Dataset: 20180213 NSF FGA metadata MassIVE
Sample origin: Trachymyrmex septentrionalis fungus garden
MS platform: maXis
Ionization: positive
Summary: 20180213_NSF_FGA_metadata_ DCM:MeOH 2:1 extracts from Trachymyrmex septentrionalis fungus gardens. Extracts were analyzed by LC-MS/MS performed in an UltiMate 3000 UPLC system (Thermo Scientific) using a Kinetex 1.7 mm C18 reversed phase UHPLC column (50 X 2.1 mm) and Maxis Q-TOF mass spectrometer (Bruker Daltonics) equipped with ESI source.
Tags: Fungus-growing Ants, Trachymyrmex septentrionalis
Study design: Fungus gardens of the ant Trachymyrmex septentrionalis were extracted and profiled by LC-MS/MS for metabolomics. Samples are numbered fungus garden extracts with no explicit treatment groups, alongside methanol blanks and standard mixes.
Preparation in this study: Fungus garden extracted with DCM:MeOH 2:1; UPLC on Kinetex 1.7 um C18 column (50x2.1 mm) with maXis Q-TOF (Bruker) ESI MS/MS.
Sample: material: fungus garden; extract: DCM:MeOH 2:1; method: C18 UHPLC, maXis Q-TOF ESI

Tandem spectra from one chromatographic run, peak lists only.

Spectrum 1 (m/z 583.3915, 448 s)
(583.3906) 100
(505.3397) 4
(310.1853) 4
(447.2996) 4
(389.2452) 3
(215.1461) 3
(117.0911) 3
(186.1225) 3
(283.1710) 2
(563.3917) 2

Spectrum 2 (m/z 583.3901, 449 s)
(583.3954) 100
(505.3358) 3
(563.3752) 3
(447.3004) 3
(390.2549) 3
(255.1580) 3
(99.0779) 2
(580.8916) 2
(333.2101) 2
(133.0826) 2

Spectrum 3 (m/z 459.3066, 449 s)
(459.3076) 100
(457.3492) 26
(443.0042) 4
(179.9942) 3
(340.7287) 3
(198.1083) 2
(191.1415) 2
(257.1469) 2
(321.1462) 2
(287.3300) 2

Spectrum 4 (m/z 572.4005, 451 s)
(447.2917) 100
(117.0906) 97
(389.2471) 97
(505.3363) 95
(175.1326) 72
(448.3069) 57
(331.2141) 49
(563.3809) 48
(371.2355) 35
(115.0741) 33

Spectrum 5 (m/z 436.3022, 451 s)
(436.3068) 100
(259.2405) 58
(324.1785) 55
(177.1628) 41
(135.1139) 36
(163.1514) 20
(215.1823) 17
(161.1311) 15
(255.1338) 12
(190.1690) 12

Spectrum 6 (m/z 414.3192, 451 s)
(172.0573) 100
(102.0508) 40
(214.1771) 27
(162.0771) 24
(100.0389) 18
(414.3242) 12
(358.2635) 11
(155.0291) 11
(188.1155) 10
(284.1812) 10

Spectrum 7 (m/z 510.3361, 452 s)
(239.1419) 100
(191.1450) 96
(192.1452) 47
(343.2039) 35
(295.2010) 26
(105.0688) 25
(106.0737) 23
(223.1438) 22
(265.1566) 20
(228.1011) 20

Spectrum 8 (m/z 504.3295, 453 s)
(504.3293) 100
(181.1165) 51
(392.1978) 49
(208.1315) 26
(165.0824) 17
(236.1222) 17
(223.1451) 13
(99.0391) 13
(247.2059) 13
(251.1350) 12

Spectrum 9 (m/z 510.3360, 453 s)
(239.1426) 100
(191.1460) 27
(295.2057) 17
(135.0815) 12
(240.1453) 12
(105.0697) 11
(343.1985) 9
(161.0923) 9
(217.1584) 8
(296.2053) 8

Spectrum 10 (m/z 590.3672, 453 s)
(590.3646) 100
(530.3533) 48
(234.1454) 48
(207.1365) 28
(216.0955) 16
(418.2181) 15
(235.1440) 15
(259.1637) 14
(225.1023) 14
(179.0700) 13

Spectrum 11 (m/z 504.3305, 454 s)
(504.3276) 100
(502.3189) 46
(197.0778) 43
(392.2006) 43
(444.2966) 28
(236.1240) 23
(179.0595) 20
(393.2004) 20
(181.1188) 19
(151.0391) 16

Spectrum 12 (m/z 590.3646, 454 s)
(590.3644) 100
(530.3461) 27
(478.2326) 18
(262.1449) 18
(418.2289) 16
(177.0891) 14
(280.1556) 12
(234.1559) 12
(192.0891) 12
(176.1472) 12

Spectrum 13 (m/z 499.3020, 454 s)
(499.3019) 100
(236.1268) 21
(165.0872) 14
(179.1046) 14
(216.0839) 11
(119.0587) 8
(181.1272) 8
(390.1812) 8
(138.1386) 8
(497.2786) 7

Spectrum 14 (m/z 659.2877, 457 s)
(659.2834) 100
(267.1219) 11
(364.2790) 7
(435.3150) 5
(111.0511) 5
(339.0188) 5
(330.2815) 5
(601.3689) 5
(275.0797) 5
(657.2706) 4

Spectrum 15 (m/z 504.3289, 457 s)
(504.3310) 100
(444.3138) 50
(254.1391) 34
(392.2030) 31
(236.1297) 24
(332.1860) 17
(330.1778) 16
(234.1193) 14
(249.1125) 14
(124.1094) 14

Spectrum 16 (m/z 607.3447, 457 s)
(607.3385) 100
(435.1951) 12
(379.1764) 9
(548.3670) 8
(436.1881) 7
(437.2214) 6
(466.4252) 6
(433.1247) 6
(527.3910) 6
(551.3326) 6

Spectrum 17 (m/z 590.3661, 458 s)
(590.3646) 100
(530.3391) 48
(262.1475) 37
(280.1507) 28
(418.2109) 20
(528.3282) 13
(121.0651) 13
(119.0833) 13
(216.1520) 13
(188.1567) 13

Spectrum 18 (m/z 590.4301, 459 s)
(418.2163) 100
(588.3624) 100
(530.3420) 59
(280.1492) 53
(262.1448) 52
(218.1488) 45
(531.3547) 44
(175.1286) 42
(528.3255) 38
(117.1044) 33

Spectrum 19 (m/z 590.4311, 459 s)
(530.3436) 100
(175.1300) 69
(531.3504) 67
(470.3217) 65
(216.1374) 59
(280.1540) 56
(528.3384) 42
(278.1342) 39
(354.2215) 36
(244.1306) 36

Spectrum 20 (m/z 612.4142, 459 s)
(612.4119) 100
(389.2534) 12
(447.2867) 8
(291.2101) 5
(610.3553) 4
(505.3309) 4
(332.2111) 4
(186.1184) 4
(101.0941) 4
(605.5072) 3

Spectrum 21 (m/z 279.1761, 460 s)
(105.0704) 100
(133.0636) 64
(135.0825) 26
(181.0898) 17
(135.0575) 16
(201.0515) 15
(167.9956) 15
(152.0575) 15
(151.0753) 14
(260.2364) 13

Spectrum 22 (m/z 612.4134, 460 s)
(612.4137) 100
(447.2873) 4
(331.2214) 4
(117.0881) 3
(505.3411) 3
(358.2173) 3
(252.0954) 2
(609.3759) 2
(371.2382) 2
(288.1266) 2

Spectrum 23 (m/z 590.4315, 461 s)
(175.1327) 100
(117.0858) 98
(157.1208) 90
(530.3408) 89
(233.1724) 47
(115.0755) 46
(588.3730) 34
(191.1408) 32
(263.1491) 32
(99.0750) 29

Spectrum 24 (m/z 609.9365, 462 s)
(447.3006) 100
(389.2473) 84
(607.3518) 46
(331.2068) 44
(371.2440) 44
(117.0819) 33
(448.3033) 32
(186.1266) 28
(608.3604) 27
(313.1964) 25

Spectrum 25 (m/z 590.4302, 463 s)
(117.0890) 100
(588.3424) 82
(530.3446) 71
(115.0771) 61
(157.1208) 54
(233.1692) 49
(281.1354) 48
(158.1236) 44
(155.1056) 39
(175.1312) 39

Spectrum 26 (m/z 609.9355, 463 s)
(505.3364) 100
(175.1354) 85
(607.3445) 68
(389.2513) 60
(447.2915) 50
(157.1021) 47
(448.3043) 40
(608.3984) 38
(308.1534) 38
(607.4000) 38

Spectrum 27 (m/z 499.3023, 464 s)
(499.3022) 100
(335.2193) 19
(336.2139) 6
(387.2250) 4
(167.9949) 2
(442.3016) 2
(121.1053) 2
(219.0570) 2
(445.3068) 2
(287.8017) 2

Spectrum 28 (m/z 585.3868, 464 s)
(421.2559) 100
(422.2585) 72
(585.3903) 57
(388.2425) 51
(558.0245) 50
(278.1372) 32
(317.1817) 31
(470.3074) 25
(168.0002) 24
(237.1126) 23

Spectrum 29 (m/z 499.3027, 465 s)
(499.3017) 100
(335.2155) 9
(387.2267) 3
(442.2829) 2
(167.0770) 2
(247.2076) 2
(457.3592) 2
(221.0803) 2
(336.1974) 2
(236.1294) 1

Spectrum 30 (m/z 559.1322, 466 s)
(559.1298) 100
(239.1370) 27
(227.0338) 21
(115.0568) 19
(357.0661) 17
(358.0675) 17
(149.0775) 17
(499.3142) 16
(226.0525) 16
(162.0973) 14

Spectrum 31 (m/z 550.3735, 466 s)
(276.1584) 100
(550.3664) 56
(378.2241) 38
(285.0035) 36
(235.1320) 36
(239.1433) 35
(258.1452) 35
(217.1189) 29
(266.9890) 28
(189.1301) 27

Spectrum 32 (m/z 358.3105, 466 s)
(241.1977) 100
(105.0703) 55
(122.0993) 25
(242.2073) 18
(121.1003) 12
(208.2204) 11
(356.3071) 10
(130.0813) 10
(227.1652) 9
(210.1918) 9

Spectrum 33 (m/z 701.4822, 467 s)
(701.4826) 100
(257.1367) 13
(445.3189) 12
(145.0821) 10
(646.4398) 10
(159.0747) 10
(347.1824) 10
(469.3108) 9
(309.1411) 9
(297.1354) 8

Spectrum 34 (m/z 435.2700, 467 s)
(435.2721) 100
(323.1440) 44
(433.3168) 15
(149.0571) 12
(164.9848) 9
(167.9932) 8
(287.1217) 8
(294.0283) 8
(194.9904) 8
(432.3619) 6

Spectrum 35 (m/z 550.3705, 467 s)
(276.1572) 100
(217.1208) 69
(258.1495) 47
(336.1742) 44
(550.3783) 41
(379.2346) 33
(378.2383) 32
(322.1718) 27
(190.1215) 25
(277.1626) 22

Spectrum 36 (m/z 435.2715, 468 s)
(435.2672) 100
(432.3676) 17
(178.9996) 17
(229.0015) 17
(324.1448) 17
(371.3380) 16
(175.1459) 14
(293.0038) 14
(269.0312) 14
(377.3151) 11

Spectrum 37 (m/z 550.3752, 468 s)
(276.1600) 100
(258.1471) 60
(378.2271) 56
(304.1534) 51
(550.3791) 41
(336.1813) 39
(190.1296) 38
(379.2259) 30
(216.1352) 30
(322.1575) 25

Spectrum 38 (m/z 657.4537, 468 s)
(295.1206) 100
(568.1317) 99
(242.8449) 91
(655.4246) 90
(217.1083) 86
(363.0824) 80
(362.0986) 79
(238.1236) 76
(654.2286) 74
(655.5020) 70

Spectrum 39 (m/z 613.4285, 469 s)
(613.4308) 100
(234.1440) 17
(308.1482) 8
(281.1352) 8
(183.1100) 8
(179.1048) 8
(438.2802) 8
(605.3278) 7
(191.0773) 7
(203.1098) 7

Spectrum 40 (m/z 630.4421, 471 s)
(447.2975) 100
(117.0891) 80
(389.2475) 74
(233.1735) 74
(505.3314) 70
(331.2108) 64
(175.1292) 45
(563.3783) 42
(503.3182) 31
(255.1544) 30

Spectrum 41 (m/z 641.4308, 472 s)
(641.4346) 100
(505.3351) 5
(447.2889) 4
(157.1220) 2
(155.0673) 2
(257.2569) 2
(449.1523) 2
(183.0545) 2
(363.2762) 2
(314.9590) 2

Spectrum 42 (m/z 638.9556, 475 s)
(636.4073) 100
(447.2910) 60
(637.3934) 59
(564.3781) 53
(337.1323) 48
(621.4089) 47
(233.1718) 45
(422.3079) 44
(332.2857) 43
(635.4167) 42

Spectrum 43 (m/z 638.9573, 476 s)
(447.2986) 100
(175.1311) 70
(621.4154) 56
(576.3862) 51
(371.2387) 49
(637.3895) 46
(554.4171) 45
(353.1516) 44
(497.0004) 44
(215.1389) 43

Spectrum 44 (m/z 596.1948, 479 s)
(191.1397) 100
(596.1957) 56
(269.1475) 31
(446.0862) 28
(311.1564) 26
(191.1015) 25
(291.1522) 24
(192.1462) 22
(223.1367) 16
(540.1356) 15

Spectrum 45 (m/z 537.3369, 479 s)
(537.3329) 100
(236.1240) 98
(278.1331) 32
(213.0685) 21
(477.3107) 17
(535.2937) 17
(272.1490) 17
(148.1120) 15
(149.0918) 15
(238.1102) 15

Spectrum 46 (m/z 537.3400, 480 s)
(236.1243) 100
(254.1323) 66
(535.3342) 57
(165.0535) 48
(208.1400) 40
(278.1310) 37
(425.2159) 37
(213.0698) 37
(237.1363) 35
(191.1063) 31

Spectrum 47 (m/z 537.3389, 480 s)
(537.3448) 100
(213.0733) 61
(535.3257) 39
(165.0543) 29
(254.1333) 28
(366.2593) 23
(425.2107) 23
(277.2151) 23
(209.1382) 21
(426.2065) 20

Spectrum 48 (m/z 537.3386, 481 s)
(213.0758) 100
(535.3342) 43
(149.0624) 38
(477.3037) 29
(211.0570) 28
(293.1796) 23
(195.0642) 20
(423.1988) 20
(236.1275) 19
(269.1466) 19

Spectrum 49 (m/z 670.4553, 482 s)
(670.4540) 100
(175.1265) 5
(622.0294) 5
(621.9614) 5
(369.3093) 5
(667.5941) 4
(505.3406) 4
(319.3055) 3
(390.2436) 3
(623.0294) 3

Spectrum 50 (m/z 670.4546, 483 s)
(670.4545) 100
(389.2490) 5
(505.3378) 4
(115.0831) 4
(117.0878) 4
(622.0438) 4
(621.4179) 4
(447.3029) 3
(506.3302) 3
(668.5353) 3

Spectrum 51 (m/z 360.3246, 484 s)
(105.0681) 100
(360.3232) 49
(122.0942) 21
(106.0760) 4
(256.2606) 4
(263.2331) 4
(196.1678) 4
(100.0764) 3
(122.0750) 3
(128.0665) 3

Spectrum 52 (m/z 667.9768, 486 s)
(622.0283) 100
(665.5839) 54
(505.3376) 31
(387.3200) 28
(665.4023) 28
(621.4172) 28
(389.2488) 27
(117.0924) 24
(244.1627) 23
(351.2979) 20

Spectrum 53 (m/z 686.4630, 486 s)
(279.1218) 100
(445.1869) 54
(335.1796) 13
(446.1951) 13
(137.0655) 12
(297.1376) 12
(280.1249) 11
(231.1338) 9
(391.2458) 9
(147.1171) 9

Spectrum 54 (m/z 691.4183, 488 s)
(691.4160) 100
(115.0842) 15
(137.0654) 13
(549.4892) 10
(149.1307) 10
(133.0892) 8
(237.2133) 8
(107.0805) 7
(276.1609) 6
(550.4799) 6

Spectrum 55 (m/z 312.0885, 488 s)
(167.9917) 100
(166.9852) 64
(310.3118) 61
(199.9632) 54
(165.9753) 34
(168.9939) 18
(169.9893) 16
(312.0911) 12
(200.9664) 9
(142.1181) 7

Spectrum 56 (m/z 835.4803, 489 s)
(835.4842) 100
(167.0570) 5
(600.3477) 5
(423.1272) 5
(384.2543) 5
(337.3185) 4
(533.2233) 4
(320.2201) 4
(441.2145) 4
(237.1097) 4

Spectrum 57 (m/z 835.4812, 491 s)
(835.4836) 100
(131.0324) 7
(815.8316) 7
(454.2703) 7
(572.3875) 6
(299.0613) 6
(399.3696) 6
(489.3359) 6
(378.2813) 6
(146.9101) 6

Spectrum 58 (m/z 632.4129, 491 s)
(632.4147) 100
(572.3939) 38
(308.1494) 16
(290.1301) 13
(244.1295) 12
(293.1699) 10
(262.1394) 10
(630.3964) 10
(516.3281) 9
(574.3936) 8

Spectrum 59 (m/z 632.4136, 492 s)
(632.4105) 100
(572.3910) 31
(308.1488) 22
(460.2910) 13
(262.1395) 12
(630.3972) 12
(516.3212) 11
(211.0890) 9
(520.2848) 8
(244.1294) 8

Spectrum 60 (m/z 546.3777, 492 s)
(546.3768) 100
(543.4184) 21
(434.2557) 20
(544.3621) 19
(544.4270) 14
(432.2380) 14
(137.0570) 14
(183.0583) 12
(489.3166) 7
(377.1965) 7

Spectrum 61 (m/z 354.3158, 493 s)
(228.0472) 100
(101.0404) 99
(99.0621) 62
(118.0739) 60
(268.0756) 55
(113.0778) 53
(150.0511) 42
(97.0588) 38
(299.1094) 37
(150.0691) 33

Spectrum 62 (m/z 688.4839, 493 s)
(389.2526) 100
(447.2877) 76
(505.3314) 56
(175.1286) 33
(549.4820) 32
(679.4466) 31
(186.1233) 31
(448.2984) 31
(233.1742) 26
(117.0902) 26

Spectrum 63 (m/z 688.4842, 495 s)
(117.0878) 100
(447.2883) 99
(505.3349) 98
(175.1304) 82
(563.3760) 72
(389.2442) 66
(621.4084) 56
(186.1195) 47
(679.4578) 41
(233.1698) 33

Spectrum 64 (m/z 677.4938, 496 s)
(674.4540) 100
(175.1313) 49
(115.0743) 33
(108.0814) 32
(231.1561) 30
(675.4602) 28
(117.0891) 28
(367.2697) 21
(406.1900) 19
(675.4100) 17

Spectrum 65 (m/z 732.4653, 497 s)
(732.4663) 100
(306.1694) 21
(672.4464) 18
(261.1642) 12
(288.1694) 9
(673.4504) 9
(278.1733) 9
(500.2989) 7
(288.1295) 7
(324.1762) 7

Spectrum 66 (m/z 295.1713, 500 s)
(165.0350) 100
(105.0671) 89
(133.0610) 73
(135.0791) 61
(106.0753) 38
(134.0713) 36
(166.0368) 21
(179.0539) 18
(103.0498) 13
(167.0334) 13

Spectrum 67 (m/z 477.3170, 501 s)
(477.3101) 100
(365.1933) 73
(153.0508) 42
(153.0040) 34
(419.3155) 24
(293.2115) 19
(193.0448) 18
(99.0440) 18
(171.0639) 18
(235.1153) 15

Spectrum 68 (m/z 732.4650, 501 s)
(732.4647) 100
(672.4490) 23
(306.1678) 23
(612.4164) 10
(728.9987) 9
(288.1571) 9
(500.2892) 9
(729.4996) 9
(673.4465) 8
(728.5096) 8

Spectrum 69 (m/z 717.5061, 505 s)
(175.1297) 100
(389.2476) 75
(505.3304) 75
(447.2900) 73
(679.4590) 63
(117.0866) 52
(575.5051) 47
(563.3876) 45
(621.4199) 37
(313.1935) 36

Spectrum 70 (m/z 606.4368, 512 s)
(276.1579) 100
(336.1775) 91
(606.4340) 69
(295.2030) 58
(322.1662) 52
(258.1470) 49
(235.1284) 43
(217.1199) 36
(434.2906) 35
(494.3072) 35

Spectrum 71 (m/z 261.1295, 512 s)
(261.1335) 100
(133.0397) 22
(204.1286) 21
(188.1443) 14

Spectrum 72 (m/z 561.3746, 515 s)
(561.3752) 100
(237.1080) 27
(389.2333) 19
(449.2487) 12
(210.1222) 9
(123.0798) 7
(223.0611) 7
(175.1506) 7
(163.1133) 7
(498.3604) 7

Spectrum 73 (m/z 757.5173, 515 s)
(757.5225) 100
(233.1694) 13
(603.5497) 7
(755.5361) 6
(167.1203) 5
(408.2488) 5
(117.0918) 5
(186.1188) 5
(197.1125) 5
(265.1310) 5

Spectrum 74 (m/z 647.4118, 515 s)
(647.4088) 100
(645.4872) 43
(235.1284) 27
(281.1420) 25
(219.1420) 18
(587.4140) 17
(282.1428) 16
(263.1289) 15
(302.1844) 12
(644.4080) 11

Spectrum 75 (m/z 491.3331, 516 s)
(491.3307) 100
(321.1243) 18
(377.1806) 15
(265.0678) 14
(379.2074) 14
(110.0970) 13
(241.1896) 12
(323.1079) 12
(433.2596) 11
(189.0295) 10

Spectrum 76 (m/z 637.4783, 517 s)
(381.2718) 100
(423.2853) 69
(269.1496) 67
(251.1372) 54
(223.1424) 51
(363.2612) 43
(441.2971) 41
(553.4135) 39
(465.3375) 38
(353.2078) 35

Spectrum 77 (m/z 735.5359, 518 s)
(117.0899) 100
(175.1303) 73
(233.1717) 53
(425.3034) 39
(367.2677) 23
(176.1303) 22
(115.0707) 16
(362.1570) 15
(349.2516) 14
(146.1139) 14

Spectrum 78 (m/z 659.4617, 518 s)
(659.4567) 100
(239.0890) 66
(599.4402) 60
(195.0984) 26
(465.3346) 25
(353.2057) 25
(221.0746) 24
(223.1412) 22
(547.3400) 17
(578.4620) 14

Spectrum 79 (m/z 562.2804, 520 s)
(247.2037) 100
(562.2795) 38
(248.2068) 29
(189.1223) 19
(356.1075) 15
(191.1440) 10
(339.2346) 9
(395.2868) 8
(305.0954) 7
(560.4172) 6

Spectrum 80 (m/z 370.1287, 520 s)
(199.9630) 100
(201.9558) 27
(200.9680) 20
(165.9723) 16
(166.9833) 16
(370.1302) 9
(167.9800) 7
(221.0935) 5
(167.9565) 5
(173.0953) 5

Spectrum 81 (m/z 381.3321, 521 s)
(379.2274) 100
(321.1492) 71
(364.2095) 48
(266.1897) 43
(323.2932) 43
(378.2216) 42
(379.3799) 33
(100.0947) 24
(320.1416) 23
(109.0981) 23

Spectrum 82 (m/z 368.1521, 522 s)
(199.9641) 100
(165.9758) 24
(166.9822) 17
(201.9601) 8
(200.9648) 5
(168.9785) 3
(285.2947) 3
(102.0897) 2

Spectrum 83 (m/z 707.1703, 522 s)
(707.1713) 100
(453.2174) 44
(579.3641) 32
(705.5011) 29
(454.2224) 24
(356.0709) 18
(355.0712) 15
(357.0650) 15
(343.0146) 14
(580.3595) 11

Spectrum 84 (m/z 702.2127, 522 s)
(355.0726) 100
(299.0605) 50
(223.0615) 44
(341.0175) 42
(281.0507) 39
(417.2408) 35
(453.2127) 35
(356.0674) 30
(282.0536) 29
(429.0847) 28

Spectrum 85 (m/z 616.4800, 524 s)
(616.4733) 100
(213.0751) 81
(345.2228) 40
(193.0482) 37
(167.0656) 28
(149.0464) 27
(540.0199) 26
(279.1776) 24
(185.1331) 23
(209.0544) 23

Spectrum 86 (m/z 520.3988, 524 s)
(250.1419) 100
(520.3997) 38
(191.1046) 32
(278.1398) 30
(296.1476) 23
(408.2731) 19
(232.1313) 17
(251.1452) 16
(149.0940) 13
(190.1187) 12

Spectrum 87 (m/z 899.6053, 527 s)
(219.1721) 100
(899.6093) 92
(220.1795) 14
(681.4191) 7
(217.1144) 4
(205.1238) 3
(149.0592) 3
(509.2910) 3
(841.5955) 3
(558.2684) 3

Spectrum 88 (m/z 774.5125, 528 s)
(774.5097) 100
(714.4824) 20
(334.1575) 18
(715.4883) 15
(772.4901) 15
(447.2911) 13
(679.4567) 12
(505.3351) 10
(602.3726) 10
(390.2521) 9

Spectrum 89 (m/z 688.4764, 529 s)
(688.4743) 100
(628.4540) 19
(308.1479) 13
(516.3293) 10
(686.4585) 10
(576.3512) 8
(251.0896) 6
(629.4700) 5
(306.1307) 4
(216.1405) 4

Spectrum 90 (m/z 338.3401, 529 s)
(256.2622) 100
(338.3366) 60
(167.9938) 32
(336.2548) 27
(257.2652) 19
(172.0813) 18
(109.0980) 17
(121.1000) 17
(135.1169) 17
(170.0022) 16

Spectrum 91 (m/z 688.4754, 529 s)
(688.4755) 100
(628.4540) 23
(686.4590) 10
(308.1512) 10
(629.4537) 10
(251.0918) 8
(516.3230) 6
(576.3484) 5
(626.4362) 5
(517.3342) 5

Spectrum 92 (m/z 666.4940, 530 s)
(308.1500) 100
(244.1319) 54
(262.1412) 45
(280.1544) 34
(290.1380) 29
(234.1491) 23
(309.1499) 20
(272.1326) 15
(216.1379) 14
(218.1540) 14

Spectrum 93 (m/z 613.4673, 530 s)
(221.0426) 100
(241.0680) 76
(239.0524) 65
(223.0576) 62
(195.0667) 59
(197.0779) 44
(169.0494) 41
(179.0337) 32
(151.0746) 26
(240.0512) 17

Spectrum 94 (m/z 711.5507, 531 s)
(308.1521) 100
(246.1486) 57
(244.1303) 45
(290.1348) 35
(318.1271) 34
(336.1505) 33
(256.0780) 33
(368.2020) 29
(262.1494) 25
(280.1521) 24

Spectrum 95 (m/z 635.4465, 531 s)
(635.4468) 100
(633.4359) 73
(521.3053) 18
(523.3217) 16
(409.1765) 14
(524.3250) 7
(281.0723) 7
(297.0613) 5
(312.1648) 5
(299.1461) 5

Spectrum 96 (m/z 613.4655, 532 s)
(221.0435) 100
(241.0713) 67
(223.0568) 34
(239.0518) 29
(149.0578) 24
(179.0678) 24
(350.1946) 24
(195.0564) 21
(238.0677) 19
(169.0470) 18

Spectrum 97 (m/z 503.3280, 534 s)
(251.0464) 100
(377.1945) 21
(252.0398) 15
(253.0548) 15
(282.1094) 13
(166.0935) 11
(209.0723) 11
(501.3986) 11
(251.0964) 11
(269.0598) 10

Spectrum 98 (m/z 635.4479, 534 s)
(635.4479) 100
(633.4274) 68
(521.3070) 32
(409.1766) 26
(390.1734) 18
(251.2309) 16
(373.1553) 16
(332.1589) 15
(632.4333) 15
(280.1872) 14

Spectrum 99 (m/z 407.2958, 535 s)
(221.0996) 100
(407.2955) 12
(389.2841) 11
(175.1493) 10
(109.0964) 10
(168.9839) 9
(207.0890) 9
(284.2897) 8
(323.3113) 8
(277.1620) 8

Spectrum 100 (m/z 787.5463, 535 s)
(787.5412) 100
(727.5192) 26
(184.0698) 16
(706.5500) 12
(177.1409) 7
(705.5352) 7
(360.1523) 7
(675.4212) 7
(615.4139) 6
(167.9881) 6
